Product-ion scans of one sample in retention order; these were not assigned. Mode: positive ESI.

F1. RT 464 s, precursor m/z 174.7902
Peak m/z	INTENSITY
55.054	47
82.065	75
83.086	61
97.065	57
130.965	62
131.085	77
132.080	100
159.068	71

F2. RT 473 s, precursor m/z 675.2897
Peak m/z	INTENSITY
114.136	3
119.026	3
122.897	3
137.060	11
138.853	4
142.082	4
147.152	6
148.901	11
156.206	7
158.119	19
158.134	28
160.075	100
161.079	4
162.053	27
162.069	17
162.091	3
164.077	12
166.144	8
205.171	3
535.632	3
630.973	3
646.633	3

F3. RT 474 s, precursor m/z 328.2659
Peak m/z	INTENSITY
65.908	2
75.026	100
89.042	3
93.036	3
93.070	3
98.984	75
117.073	12
123.044	3
133.101	4
146.060	4
150.067	6
151.075	12
160.076	27
174.055	3
208.029	3
270.295	3
286.219	10
299.183	3
310.179	34
311.183	12

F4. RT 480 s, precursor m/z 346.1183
Peak m/z	INTENSITY
75.026	100
89.041	2
93.037	8
117.073	12
137.060	11
146.060	6
160.039	77
160.075	10
161.043	5
185.070	11
186.054	2
187.086	6
213.067	8
230.211	2
231.077	13
242.230	5
286.219	57
287.222	2
304.230	28
317.092	18
317.128	2
346.118	87

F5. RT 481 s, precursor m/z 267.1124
Peak m/z	INTENSITY
56.930	2
59.026	2
98.984	15
129.001	2
161.060	3
177.091	3
195.101	10
201.066	8
229.061	3
231.102	3
234.879	2
249.112	3
267.112	100

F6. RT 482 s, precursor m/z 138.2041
Peak m/z	INTENSITY
55.054	1
56.965	16
65.039	3
69.033	2
69.070	3
79.054	1
81.070	2
83.049	10
83.085	2
84.959	1
92.049	3
93.033	5
93.070	6
95.049	2
95.085	2
97.064	1
111.044	13
115.087	1
120.044	100
121.028	2
121.047	9
121.101	5

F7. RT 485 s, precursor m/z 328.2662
Peak m/z	INTENSITY
75.026	85
87.026	3
93.037	4
98.984	70
117.073	17
137.060	6
139.039	4
146.061	5
160.075	26
169.049	4
181.049	60
286.220	12
297.086	100
304.230	6
309.177	3
310.178	6
310.980	3
311.183	5
312.122	73

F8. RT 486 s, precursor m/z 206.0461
Peak m/z	INTENSITY
59.049	4
73.065	24
109.101	3
113.964	3
118.902	3
123.044	4
123.117	4
145.930	6
149.023	33
150.027	3
151.039	7
160.039	6
160.076	13
160.990	5
161.059	3
163.941	4
165.021	3
178.049	52
185.163	3
189.065	100
190.069	3
206.044	71

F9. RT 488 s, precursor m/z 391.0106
Peak m/z	INTENSITY
57.070	2
71.085	2
85.028	2
105.033	100
106.037	10
113.023	1
123.044	6
139.039	2
141.018	10
149.023	46
160.075	7
179.070	74
180.074	13
197.081	6
212.985	4
238.964	1

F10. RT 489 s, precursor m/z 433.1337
Peak m/z	INTENSITY
98.984	5
129.035	3
131.934	5
142.871	4
151.038	4
155.837	3
157.120	8
159.048	5
161.008	10
161.020	5
162.066	3
163.008	27
163.023	18
165.054	100
167.124	20
167.140	26
196.980	4
212.986	5
409.041	6

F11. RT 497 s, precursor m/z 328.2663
Peak m/z	INTENSITY
75.026	100
89.042	5
93.037	4
98.984	68
117.073	16
133.065	4
137.060	6
146.060	4
160.076	27
161.059	9
161.079	3
162.067	29
166.049	18
168.066	28
180.066	6
181.050	5
181.073	33
259.109	13
286.220	5
287.102	4
297.074	26
304.231	4

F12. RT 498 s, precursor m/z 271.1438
Peak m/z	INTENSITY
160.076	2
165.070	3
183.082	2
185.084	2
197.071	4
198.079	1
201.066	7
211.075	2
253.097	100
253.134	82
254.099	11
254.133	6
254.159	2
271.143	16

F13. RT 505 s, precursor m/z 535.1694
Peak m/z	INTENSITY
119.049	20
123.044	10
137.060	56
147.044	16
149.045	11
151.075	17
160.075	100
205.086	12
221.084	10
281.051	16
299.061	14
325.861	10
349.903	9
354.097	67
354.136	10
383.123	58
385.263	10
402.341	9
415.306	11
419.431	10
432.291	10
507.901	11

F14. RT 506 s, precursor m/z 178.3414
Peak m/z	INTENSITY
59.049	8
71.968	4
75.026	57
92.053	10
105.033	5
112.044	6
118.032	66
133.938	6
136.042	7
137.964	7
138.854	5
145.128	5
147.044	14
149.024	6
150.027	27
158.121	15
158.134	15
159.106	6
160.075	100
161.079	26
162.054	14
162.065	12

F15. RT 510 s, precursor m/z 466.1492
Peak m/z	INTENSITY
108.904	3
123.044	34
124.834	2
139.039	26
146.060	4
147.043	5
151.039	4
154.019	3
160.075	5
163.039	24
165.055	8
166.058	6
167.071	3
176.070	25
178.967	3
181.049	4
254.082	4
276.288	3
296.091	100
297.095	6
314.102	53
315.108	4

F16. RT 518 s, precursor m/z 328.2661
Peak m/z	INTENSITY
75.026	100
89.042	3
93.036	10
98.984	73
117.073	13
123.044	25
137.060	6
144.081	4
147.044	4
160.076	17
161.059	3
165.055	3
175.038	22
176.042	4
177.054	9
189.054	5
207.066	4
217.049	3
246.860	3
283.098	6
286.219	13
304.229	5

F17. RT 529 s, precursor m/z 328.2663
Peak m/z	INTENSITY
75.026	100
93.036	4
98.984	94
99.075	3
117.073	7
123.044	37
137.060	7
147.044	9
156.108	4
160.076	32
163.038	7
175.039	47
176.043	8
178.049	7
265.086	6
267.102	4
279.066	19
283.098	7
286.220	9
311.090	34

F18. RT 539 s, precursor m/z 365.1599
Peak m/z	INTENSITY
67.071	3
92.108	5
151.075	73
152.894	10
154.908	6
157.066	7
160.075	9
162.948	7
162.960	13
164.993	22
167.070	100
169.187	12
183.811	8
184.217	7
323.115	9
352.304	9

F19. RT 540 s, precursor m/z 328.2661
Peak m/z	INTENSITY
73.982	6
75.026	100
76.955	8
98.034	29
98.984	80
99.948	26
128.107	10
180.089	12
189.851	11
209.875	11
252.914	13
269.285	14
278.072	15
294.094	14
317.904	16

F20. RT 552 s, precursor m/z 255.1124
Peak m/z	INTENSITY
78.958	7
102.851	8
150.967	9
155.070	10
181.050	85
194.042	13
240.090	27
251.203	24
255.112	100

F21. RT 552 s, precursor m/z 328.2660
Peak m/z	INTENSITY
75.026	100
87.073	5
93.037	5
98.984	93
117.073	7
151.039	10
160.076	5
162.055	5
244.139	5
286.220	17
311.093	18

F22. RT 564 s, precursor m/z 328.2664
Peak m/z	INTENSITY
75.026	98
93.036	5
98.984	100
117.073	7
130.862	4
137.060	6
149.058	4
151.039	67
152.043	7
160.075	24
165.054	5
181.050	5
263.179	5
286.220	20
304.231	6

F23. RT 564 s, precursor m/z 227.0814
Peak m/z	INTENSITY
143.959	2
145.929	2
149.059	1
149.133	2
163.940	3
167.070	3
172.841	1
175.060	3
181.999	3
186.221	4
186.863	4
191.908	1
191.925	5
197.176	2
197.196	4
199.886	3
199.902	6
223.789	38
223.813	7
224.771	3
227.081	100

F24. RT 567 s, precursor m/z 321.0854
Peak m/z	INTENSITY
79.929	7
151.039	10
160.076	87
186.221	44
187.224	7
254.845	7
275.084	7
293.092	100
321.086	11

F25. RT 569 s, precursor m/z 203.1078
Peak m/z	INTENSITY
121.851	2
125.861	2
130.074	2
130.084	2
133.007	6
136.040	6
139.169	2
139.181	2
139.973	1
144.080	100
144.919	2
145.084	4
151.033	5
151.047	7
152.857	5
171.914	1
173.014	2
186.091	4

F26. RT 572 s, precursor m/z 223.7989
Peak m/z	INTENSITY
73.065	11
97.036	2
97.969	11
113.963	18
115.150	2
123.019	2
127.087	3
129.913	3
132.833	3
135.853	4
137.964	4
138.978	4
141.958	33
143.870	9
149.023	100
150.027	12
150.811	19
162.208	2
177.055	15
182.962	3
208.175	2

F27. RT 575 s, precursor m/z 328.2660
Peak m/z	INTENSITY
75.026	100
78.048	3
98.984	80
117.073	8
137.059	6
151.039	14
160.076	9
162.055	10
220.897	5

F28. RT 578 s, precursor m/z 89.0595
Peak m/z	INTENSITY
61.028	38
70.065	71
72.044	100
89.060	17

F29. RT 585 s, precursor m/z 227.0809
Peak m/z	INTENSITY
145.929	2
167.070	2
172.820	4
175.046	4
181.986	3
183.785	3
186.221	12
186.845	2
186.861	2
191.901	2
191.919	4
197.183	5
199.880	2
199.897	6
223.780	16
223.805	27
224.783	2
227.081	100

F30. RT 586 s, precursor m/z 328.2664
Peak m/z	INTENSITY
75.026	100
81.070	5
93.037	5
98.984	59
117.073	17
134.968	3
151.038	5
160.075	7
177.054	4
249.001	4
249.027	4
286.219	17
304.231	5

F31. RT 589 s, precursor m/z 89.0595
Peak m/z	INTENSITY
61.029	22
65.048	17
70.065	28
72.044	100

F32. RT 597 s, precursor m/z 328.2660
Peak m/z	INTENSITY
71.966	6
75.026	100
89.042	4
90.984	3
97.101	6
98.031	4
98.037	9
98.984	41
99.944	7
117.073	8
159.985	5
160.075	4
177.055	6
189.932	6
197.788	5
241.111	11
259.120	7

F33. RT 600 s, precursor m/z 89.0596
Peak m/z	INTENSITY
61.028	34
70.065	66
72.044	100
72.081	19

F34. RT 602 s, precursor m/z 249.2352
Peak m/z	INTENSITY
57.033	1
57.070	4
59.049	54
80.987	2
81.070	2
95.085	2
101.059	2
105.028	2
110.044	2
112.041	1
118.078	22
133.000	2
133.101	3
160.124	4
161.096	100
162.100	8
176.119	9
189.091	7
190.135	2
213.127	2
221.233	2
231.139	3

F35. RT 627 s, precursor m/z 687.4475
Peak m/z	INTENSITY
212.049	3
241.052	3
242.058	1
253.088	3
334.171	4
335.166	100
336.168	10
351.161	2
352.179	5
353.176	73
354.182	7
370.191	11
371.187	88
372.190	9

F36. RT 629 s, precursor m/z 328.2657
Peak m/z	INTENSITY
67.054	3
75.026	100
76.025	3
79.054	2
81.070	3
89.041	4
91.054	4
93.036	9
93.070	3
95.086	3
98.984	11
107.086	3
109.101	4
117.073	13
119.086	2
133.101	3
189.163	3
229.195	6
247.206	3
275.201	3
286.219	15
304.230	6

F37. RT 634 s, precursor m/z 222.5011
Peak m/z	INTENSITY
95.973	2
96.972	4
111.968	3
119.099	2
127.046	2
129.877	2
129.887	3
135.828	4
135.839	2
138.957	6
138.968	2
139.963	5
140.962	12
143.859	11
149.023	100
149.912	2
150.815	4
160.211	3
162.203	2
174.791	3
177.055	16
219.222	2

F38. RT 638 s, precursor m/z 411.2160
Peak m/z	INTENSITY
61.975	4
95.049	11
107.031	6
177.793	6
201.091	13
232.181	8
285.022	11
351.160	100
352.163	38

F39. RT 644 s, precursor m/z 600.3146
Peak m/z	INTENSITY
84.081	13
130.086	100
130.159	11
131.089	3

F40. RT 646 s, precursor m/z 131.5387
Peak m/z	INTENSITY
68.993	3
72.937	6
73.065	2
75.026	5
77.999	13
78.999	8
79.997	3
82.996	2
83.997	2
84.081	14
85.084	47
87.004	8
88.004	11
89.002	4
94.012	1
98.961	2
99.013	2
113.964	100
114.967	4
115.964	19
117.959	6
127.979	10

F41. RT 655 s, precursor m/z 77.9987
Peak m/z	INTENSITY
55.982	8
57.195	8
61.011	43
63.998	100
69.595	8
70.148	9

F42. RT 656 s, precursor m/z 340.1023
Peak m/z	INTENSITY
59.999	3
75.026	5
93.069	5
135.044	100
159.044	28
223.075	10
251.070	23
258.152	5
268.316	4
279.065	7
281.081	51
299.109	5
307.059	7

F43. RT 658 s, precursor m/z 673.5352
Peak m/z	INTENSITY
75.026	100
89.042	5
93.036	6
107.052	1
117.073	34
255.908	1
283.762	1
286.220	19
287.220	2
290.842	1
304.230	10
328.266	8
360.238	1
463.765	1
464.251	1

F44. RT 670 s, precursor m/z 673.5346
Peak m/z	INTENSITY
75.026	100
89.041	3
93.036	6
107.052	1
117.073	31
286.219	20
287.222	1
304.229	11
328.265	9
360.239	1
538.101	1

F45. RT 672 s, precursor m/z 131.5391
Peak m/z	INTENSITY
72.937	5
73.065	5
75.026	10
77.999	13
78.999	11
79.997	4
82.996	3
83.997	3
84.081	33
85.084	100
86.087	3
86.096	3
87.004	11
88.004	18
89.002	3
91.054	4
94.012	2
113.964	91
114.965	4
115.964	34
117.959	12
127.979	9

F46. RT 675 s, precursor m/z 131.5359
Peak m/z	INTENSITY
68.993	2
72.937	7
73.065	2
75.026	9
77.999	6
78.999	11
79.996	3
82.996	1
84.081	28
85.084	92
87.004	7
87.009	1
88.004	12
89.002	2
100.013	1
100.957	1
113.963	100
114.966	2
115.149	2
115.964	28
117.960	11
127.979	6

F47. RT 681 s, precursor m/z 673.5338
Peak m/z	INTENSITY
75.026	100
89.041	3
93.037	7
116.053	1
117.073	30
286.220	18
304.230	10
328.265	8
355.371	1
360.239	1

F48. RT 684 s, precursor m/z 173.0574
Peak m/z	INTENSITY
59.049	50
82.065	100
87.085	40
109.101	64
128.070	50
130.160	49
132.003	44
132.080	69
165.033	38

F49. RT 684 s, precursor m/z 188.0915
Peak m/z	INTENSITY
67.942	5
67.945	13
69.045	100
75.026	49
77.021	6
78.872	5
95.992	5
104.903	6
106.905	10
145.059	23
147.930	14

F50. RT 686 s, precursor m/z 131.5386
Peak m/z	INTENSITY
68.994	3
72.937	3
73.065	5
75.026	15
77.999	8
78.999	14
79.996	4
82.996	1
84.081	34
85.084	100
86.087	3
86.096	2
87.004	7
88.004	16
89.002	3
91.009	1
98.961	4
113.964	78
114.966	4
115.964	35
117.959	12
127.979	8

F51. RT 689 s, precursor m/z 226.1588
Peak m/z	INTENSITY
57.070	1
65.989	1
83.916	1
90.983	1
98.961	4
99.969	18
114.956	6
115.964	6
117.979	10
127.975	1
129.979	1
139.988	4
140.046	2
143.959	13
155.069	1
161.970	1
181.048	2
186.221	11
209.081	1
217.261	1
226.159	100

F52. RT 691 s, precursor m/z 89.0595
Peak m/z	INTENSITY
61.028	28
70.065	48
72.044	100

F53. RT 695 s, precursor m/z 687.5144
Peak m/z	INTENSITY
75.026	100
90.928	6
92.974	7
115.922	8
117.073	17
145.118	9
166.098	9
187.068	11
194.803	11
200.136	10
280.000	14
456.030	16
535.600	16
541.331	19
579.957	21

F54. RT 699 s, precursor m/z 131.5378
Peak m/z	INTENSITY
73.065	2
75.026	15
77.999	5
78.999	12
79.997	3
82.110	3
82.116	2
84.081	32
85.084	100
88.004	18
89.002	5
89.021	3
113.963	48
115.152	4
115.964	29
117.959	9
126.829	2
127.979	4

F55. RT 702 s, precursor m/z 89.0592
Peak m/z	INTENSITY
64.028	24
64.031	27
70.065	47
72.044	100

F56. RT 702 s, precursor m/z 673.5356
Peak m/z	INTENSITY
75.026	100
76.026	2
89.042	3
93.037	6
107.052	2
117.073	31
286.219	18
287.224	2
304.230	10
328.266	11
360.241	2

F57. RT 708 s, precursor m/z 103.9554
Peak m/z	INTENSITY
55.945	36
60.081	78
74.042	49
75.915	45
75.933	53
76.960	49
102.074	100

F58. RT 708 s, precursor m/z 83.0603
Peak m/z	INTENSITY
56.049	8
57.211	7
83.060	100

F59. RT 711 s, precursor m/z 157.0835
Peak m/z	INTENSITY
56.955	6
60.934	6
113.839	10
155.185	27
155.196	22
157.083	100

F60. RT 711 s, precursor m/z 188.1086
Peak m/z	INTENSITY
69.045	100
75.026	38
77.022	5
79.889	4
82.999	4
94.131	4
105.954	5
106.904	10
145.059	29
147.931	10
160.076	5
169.097	8
173.083	6
180.191	4
188.108	10

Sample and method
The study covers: Aspergillaceae sp., Meruliaceae sp.
Acquired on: Q Exactive Plus
Study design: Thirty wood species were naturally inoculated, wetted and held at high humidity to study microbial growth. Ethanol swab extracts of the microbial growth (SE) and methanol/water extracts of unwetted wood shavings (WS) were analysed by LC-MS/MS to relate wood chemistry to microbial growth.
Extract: 50/50 methanol/water
Material: unwetted wood shavings
Project: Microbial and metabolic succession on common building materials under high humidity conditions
